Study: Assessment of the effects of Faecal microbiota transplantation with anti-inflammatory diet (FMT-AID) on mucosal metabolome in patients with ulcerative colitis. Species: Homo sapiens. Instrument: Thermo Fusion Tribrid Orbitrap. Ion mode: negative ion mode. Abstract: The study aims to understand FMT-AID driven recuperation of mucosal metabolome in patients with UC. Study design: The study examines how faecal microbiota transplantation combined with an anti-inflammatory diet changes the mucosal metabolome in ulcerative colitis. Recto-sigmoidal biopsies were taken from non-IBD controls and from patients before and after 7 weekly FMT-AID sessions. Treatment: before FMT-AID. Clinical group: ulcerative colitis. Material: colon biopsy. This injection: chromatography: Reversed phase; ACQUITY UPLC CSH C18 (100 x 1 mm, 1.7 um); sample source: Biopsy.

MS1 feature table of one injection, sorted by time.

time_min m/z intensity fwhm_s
0.05 173.5381 4.2e4 8
0.20 257.8567 1.3e4 21
0.23 324.8824 1.0e4 25
0.26 174.9263 1.4e4 21
0.26 130.9364 1.1e4 19
0.26 108.9355 8.9e3 18
0.26 194.9058 8.0e3 16
0.29 129.9362 8.8e4 21
0.29 163.8973 3.1e4 16
0.29 112.9990 1.9e4 16
0.29 119.9074 1.8e4 16
0.29 390.8745 1.4e4 18
0.29 350.8584 1.2e4 18
0.29 165.8943 1.2e4 12
0.29 396.8912 1.1e4 18
0.29 136.8944 8.1e3 12
0.32 291.8652 2.5e4 23
0.32 262.9119 2.2e4 25
0.32 311.8520 1.7e4 20
0.32 154.9749 1.2e4 14
0.32 443.8655 9.7e3 21
0.32 241.8921 9.2e3 18
0.32 306.8592 8.6e3 18
0.32 171.9317 8.5e3 16
0.35 118.9267 5.1e4 23
0.35 309.8565 4.5e4 18
0.35 307.8907 3.9e4 21
0.35 325.9013 1.8e4 18
0.35 278.8534 9.0e3 16
0.38 114.9339 9.5e4 23
0.38 261.8511 6.6e4 19
0.38 353.8961 4.8e4 25
0.38 184.9159 4.8e4 21
0.38 99.9256 4.5e4 25
0.38 311.8336 2.5e4 18
0.38 329.8386 1.9e4 18
0.38 377.8439 1.6e4 16
0.38 437.8486 1.3e4 21
0.38 218.8538 1.3e4 20
0.38 117.9357 1.1e4 20
0.38 116.9305 1.0e4 21
0.38 357.8731 9.8e3 21
0.38 336.8906 9.7e3 20
0.38 116.9428 9.5e3 11
0.38 416.8468 9.4e3 19
0.38 150.9343 8.1e3 16
0.38 427.8587 7.8e3 19
0.41 352.8538 8.1e4 18
0.41 371.9011 4.6e4 21
0.41 365.8839 4.5e4 23
0.41 91.0052 4.0e4 25
0.41 356.8307 4.0e4 14
0.41 275.9188 3.4e4 21
0.41 102.9334 2.6e4 12
0.41 420.8413 2.5e4 18
0.41 424.8182 2.5e4 16
0.41 237.9078 1.6e4 19
0.41 309.8702 1.5e4 21
0.41 240.9030 1.4e4 21
0.41 89.0259 1.2e4 20
0.41 247.9237 1.2e4 20
0.41 209.9355 1.1e4 25
0.41 324.8589 1.1e4 16
0.41 262.8513 1.1e4 14
0.41 287.9057 1.0e4 23
0.41 98.9390 1.0e4 18
0.44 160.9354 1.1e5 16
0.44 159.9390 2.6e4 14
0.44 291.8838 2.6e4 23
0.44 236.9266 2.3e4 21
0.44 283.9135 1.8e4 19
0.44 143.9353 1.5e4 20
0.44 116.9144 1.4e4 21
0.44 161.9356 1.4e4 14
0.44 136.8916 1.3e4 14
0.44 116.9418 1.2e4 18
0.44 161.9256 8.3e3 9
0.47 134.8945 4.7e4 16
0.47 275.8799 4.4e4 23
0.47 229.8743 4.2e4 19
0.47 246.8866 3.6e4 23
0.47 215.8685 3.5e4 20
0.47 116.9208 3.0e4 18
0.47 101.9336 2.9e4 20
0.47 145.9235 2.8e4 16
0.47 113.9261 1.6e4 16
0.47 142.9289 1.1e4 14
0.47 337.8885 9.4e3 23
0.49 225.8973 1.0e5 18
0.49 264.9273 4.1e4 7
0.49 227.8944 3.3e4 16
0.52 128.9590 1.2e5 7
0.52 102.9885 6.6e4 7
0.52 409.9341 4.5e4 11
0.52 198.9227 2.9e4 7
0.52 150.9828 1.9e4 9
0.55 173.0067 9.8e4 9
0.55 326.9020 6.8e4 9
0.58 157.0117 6.9e4 7
0.61 298.8805 5.9e4 5
0.64 145.0981 6.0e4 7
0.67 273.0699 9.2e4 7
0.67 125.0044 7.9e4 7
0.67 255.0722 7.8e4 11
0.70 131.0349 1.2e5 9
0.70 101.0050 1.2e5 5
0.70 302.1011 1.0e5 7
0.70 178.0183 9.2e4 7
0.70 258.0754 7.3e4 9
0.70 203.0347 6.8e4 7
0.73 309.0616 1.2e5 5
0.73 145.0314 1.2e5 7
0.73 280.0357 1.1e5 7
0.73 308.0646 9.6e4 9
0.73 204.9425 9.3e4 7
0.73 173.5383 9.0e4 11
0.73 193.9895 8.8e4 11
0.73 161.9356 7.7e4 9
0.73 115.0207 5.1e4 9
0.76 175.0419 1.3e5 5
0.76 161.0258 1.1e5 9
0.76 85.0293 7.3e4 18
0.76 159.0105 6.9e4 11
0.76 387.0926 5.9e4 5
0.76 205.0338 4.1e4 9
0.76 274.1410 4.0e4 11
0.79 220.9430 1.1e5 14
0.79 111.0086 1.1e5 16
0.79 173.0567 1.0e5 5
0.79 96.9867 1.0e5 23
0.79 302.0648 7.9e4 7
0.79 220.0827 7.7e4 9
0.79 290.0996 5.8e4 7
0.79 96.9797 5.7e4 23
0.79 296.9826 3.8e4 7
0.79 202.9324 3.6e4 9
0.82 551.1470 1.2e5 9
0.82 398.8863 1.1e5 12
0.82 533.1362 1.1e5 7
0.82 521.0682 9.9e4 9
0.82 293.0281 8.8e4 14
0.82 233.0069 8.6e4 11
0.82 203.7991 8.2e4 5
0.82 301.0444 7.5e4 7
0.82 201.0349 7.1e4 7
0.82 314.9933 4.9e4 14
0.82 331.0550 4.6e4 5
0.82 258.0387 4.3e4 12
0.82 223.8489 2.6e4 7
0.85 202.9962 8.8e4 7
0.85 365.0491 5.7e4 11
0.85 197.0394 5.2e4 9
0.85 367.0692 4.9e4 7
0.85 466.0363 4.6e4 7
0.85 263.0176 3.4e4 9
0.88 149.0455 1.2e5 18
0.88 585.1444 1.1e5 9
0.88 797.0938 9.9e4 7
0.88 419.0682 9.5e4 11
0.88 401.0575 9.1e4 11
0.88 99.0086 7.5e4 16
0.88 163.0248 5.6e4 16
0.88 194.9509 5.3e4 12
0.88 441.0696 5.0e4 7
0.88 713.2003 4.6e4 7
0.88 194.9179 3.8e4 14
0.88 518.1368 3.1e4 9
0.88 695.1896 3.0e4 7
0.88 221.8518 2.9e4 9
0.88 243.0092 2.9e4 9
0.88 167.9972 2.8e4 14
0.88 152.0022 2.7e4 21
0.88 721.0988 2.7e4 7
0.88 223.0461 2.5e4 12
0.88 303.0124 2.5e4 9
0.88 426.0578 2.2e4 9
0.88 176.9108 1.6e4 11
0.91 413.0333 1.0e5 12
0.91 409.0434 7.6e4 9
0.91 427.0539 7.4e4 9
0.91 383.0469 5.7e4 9
0.91 194.9518 5.6e4 14
0.91 500.1261 5.2e4 11
0.91 683.1216 5.1e4 7
0.91 161.0626 5.1e4 16
0.91 178.9402 4.0e4 16
0.91 194.9154 4.0e4 12
0.91 132.9234 3.6e4 14
0.91 177.0405 3.5e4 25
0.91 386.9738 3.5e4 14
0.91 406.0671 3.3e4 11
0.91 529.0213 2.6e4 7
0.91 181.9001 2.4e4 14
0.91 431.0440 2.3e4 9
0.91 194.9534 2.3e4 12
0.91 207.0683 2.2e4 16
0.91 80.9658 2.1e4 12
0.91 292.9330 1.9e4 7
0.91 298.9983 1.6e4 7
0.91 145.9235 1.6e4 11
0.91 469.0606 1.6e4 9
0.91 446.8203 1.5e4 9
0.94 253.0502 1.1e5 21
0.94 289.0330 1.0e5 30
0.94 98.9737 9.4e4 23
0.94 454.9765 9.2e4 14
0.94 338.9890 8.3e4 58
0.94 294.9278 7.4e4 12
0.94 510.8595 6.3e4 11
0.94 390.0809 5.8e4 16
0.94 229.0120 5.1e4 23
0.94 398.0261 4.9e4 18
0.94 290.0107 4.5e4 12
0.94 602.0301 4.2e4 11
0.94 371.0152 4.1e4 14
0.94 374.9056 3.5e4 12
0.94 428.0576 3.5e4 16
0.94 158.9253 3.4e4 14
0.94 443.8120 3.4e4 14
0.94 488.8775 3.4e4 9
0.94 541.7890 3.1e4 11
0.94 303.1313 2.9e4 14
0.94 326.9890 2.8e4 14
0.94 639.7660 2.5e4 9
0.94 116.9208 2.4e4 11
0.94 526.8244 2.1e4 9
0.94 494.8645 2.0e4 9
0.94 408.0803 1.9e4 11
0.94 270.9863 1.8e4 7
0.94 526.0349 1.8e4 11
0.94 138.8899 1.7e4 19
0.94 296.8949 1.6e4 12
0.94 132.9630 1.6e4 12
0.94 198.8931 1.5e4 7
0.94 408.9558 1.4e4 7
0.94 319.0437 1.4e4 12
0.96 162.9566 1.3e5 16
0.96 381.8118 1.1e5 14
0.96 260.9338 6.7e4 11
0.96 197.8950 6.4e4 16
0.96 321.8086 6.1e4 14
0.96 288.9875 6.0e4 11
0.96 304.0342 5.6e4 7
0.96 387.0102 4.5e4 14
0.96 110.9756 4.2e4 12
0.96 330.8706 3.9e4 14
0.96 154.9751 3.8e4 49
0.96 341.0047 3.7e4 21
0.96 428.8476 3.7e4 12
0.96 383.8088 3.6e4 14
0.96 169.8336 3.2e4 18
0.96 496.8634 3.2e4 12
0.96 136.8928 2.9e4 16
0.96 343.0202 2.5e4 16
0.96 124.9913 2.5e4 14
0.96 250.9728 2.2e4 23
0.96 306.9394 2.2e4 14
0.96 254.9025 2.1e4 35
0.96 211.0013 1.8e4 23
0.96 180.9558 1.8e4 14
0.96 394.9915 1.7e4 9
0.96 199.9693 1.7e4 21
0.96 170.9969 1.7e4 16
0.96 248.9784 1.6e4 32
0.96 243.0183 1.5e4 9
0.96 310.9788 1.5e4 32
0.96 356.9897 1.5e4 7
0.96 519.0526 1.4e4 7
0.96 328.0622 1.3e4 11
0.96 384.8203 1.1e4 7
0.99 396.8875 8.5e4 14
0.99 294.9991 8.5e4 34
0.99 319.8115 8.5e4 16
0.99 208.9623 8.4e4 23
0.99 152.9863 6.5e4 66
0.99 303.8166 5.0e4 12
0.99 365.8168 4.8e4 12
0.99 388.0653 4.8e4 11
0.99 290.0885 4.1e4 18
0.99 167.8367 3.6e4 18
0.99 305.8136 3.5e4 11
0.99 206.8700 3.5e4 39
0.99 134.9503 2.3e4 16
0.99 284.8427 1.9e4 19
0.99 286.8434 1.8e4 11
0.99 476.9585 1.8e4 16
0.99 132.9492 1.7e4 21
0.99 132.9296 1.3e4 21
1.02 126.9801 1.1e5 34
1.02 298.9107 9.3e4 30
1.02 351.0379 8.9e4 7
1.02 238.9771 7.8e4 5
1.02 172.8425 6.3e4 11
1.02 174.8396 5.5e4 11
1.02 763.1928 5.3e4 12
1.02 268.8704 4.4e4 37
1.02 326.0650 3.8e4 16
1.02 333.0275 3.5e4 7
1.02 143.9702 3.5e4 14
1.02 194.9773 2.8e4 9
1.02 442.1206 2.5e4 12
1.02 211.8056 2.2e4 12
1.02 861.1697 2.1e4 9
1.02 287.8218 1.8e4 14
1.02 190.9518 1.8e4 23
1.02 378.9815 1.8e4 37
1.02 176.8366 1.7e4 19
1.02 314.8963 1.4e4 11
1.02 255.8162 1.3e4 32
1.05 300.0492 9.5e4 30
1.05 701.1923 7.8e4 11
1.05 118.9483 7.4e4 21
1.05 274.0255 7.1e4 7
1.05 71.0137 6.3e4 12
1.05 190.9730 5.7e4 16
1.05 261.8054 5.6e4 41
1.05 350.9502 5.5e4 7
1.05 221.9025 5.3e4 14
1.05 214.9963 5.1e4 7
1.05 393.0443 3.4e4 7
1.05 267.0117 3.3e4 12
1.05 232.9396 3.1e4 11
1.05 80.9826 3.0e4 21
1.05 154.8687 3.0e4 42
1.05 236.9784 2.9e4 7
1.05 325.0414 1.9e4 7
1.05 192.9701 1.8e4 11
1.05 156.8657 1.7e4 32
1.05 343.0520 1.6e4 7
1.05 380.8926 1.5e4 7
1.05 151.8741 1.4e4 28
1.05 146.9618 1.3e4 18
1.05 206.9379 1.1e4 18
1.08 257.8793 1.2e5 12
1.08 244.0230 8.8e4 7
1.08 259.8763 8.0e4 12
1.08 245.8105 7.2e4 30
1.08 132.9975 7.1e4 11
1.08 295.8530 3.8e4 11
1.08 293.8561 3.6e4 12
1.08 297.0706 3.5e4 7
1.08 133.0321 3.4e4 16
1.08 304.1153 3.1e4 9
1.08 239.8211 1.2e4 19
1.11 189.0340 8.7e4 5
1.11 359.0754 8.6e4 7
1.11 203.0674 8.5e4 5
1.11 217.0831 7.2e4 7
1.11 229.0486 6.4e4 5
1.11 332.1102 6.4e4 9
1.11 133.0165 5.0e4 11
1.11 482.1025 4.4e4 7
1.11 361.0725 2.7e4 14
1.11 163.0612 2.6e4 7
1.11 421.0754 2.4e4 18
1.11 197.8402 1.8e4 11
1.11 173.0568 1.8e4 11
1.11 80.9830 1.6e4 11
1.11 199.8100 1.6e4 14
1.11 314.8752 1.5e4 23
1.11 199.7995 1.5e4 27
1.11 158.8466 1.3e4 18
1.14 301.0429 1.2e5 7
1.14 169.0142 9.3e4 14
1.14 863.2459 7.8e4 7
1.14 148.0437 6.1e4 7
1.14 377.0589 6.0e4 5
1.14 359.0483 5.6e4 5
1.14 133.0178 4.9e4 12
1.14 249.0033 4.3e4 5
1.14 116.0716 4.0e4 9
1.14 302.0309 3.7e4 5
1.14 197.8130 3.4e4 46
1.14 229.0831 3.2e4 9
1.14 233.0781 2.7e4 12
1.14 278.8985 2.3e4 34
1.14 209.9940 2.3e4 18
1.17 152.9958 7.9e4 32
1.17 208.8671 2.4e4 35
1.17 78.9187 2.1e4 42
1.17 281.0200 1.9e4 23
1.17 316.7074 1.5e4 44
1.17 222.8423 1.4e4 34
1.17 279.0043 1.4e4 16
1.20 80.9167 2.5e4 44
1.20 164.8393 1.7e4 14
1.20 320.8926 1.5e4 34
1.20 359.8794 1.1e4 28
1.20 236.9104 1.1e4 14
1.23 200.9335 7.1e4 42
1.23 157.8628 4.8e4 39
1.23 171.0064 3.8e4 9
1.23 241.7580 2.4e4 28
1.23 366.0577 1.9e4 12
1.23 243.7554 1.8e4 25
1.23 198.9247 1.2e4 21
1.23 140.0115 1.1e4 34
1.23 361.8764 1.0e4 18
1.23 282.9992 9.7e3 11
1.26 300.0397 7.2e4 42
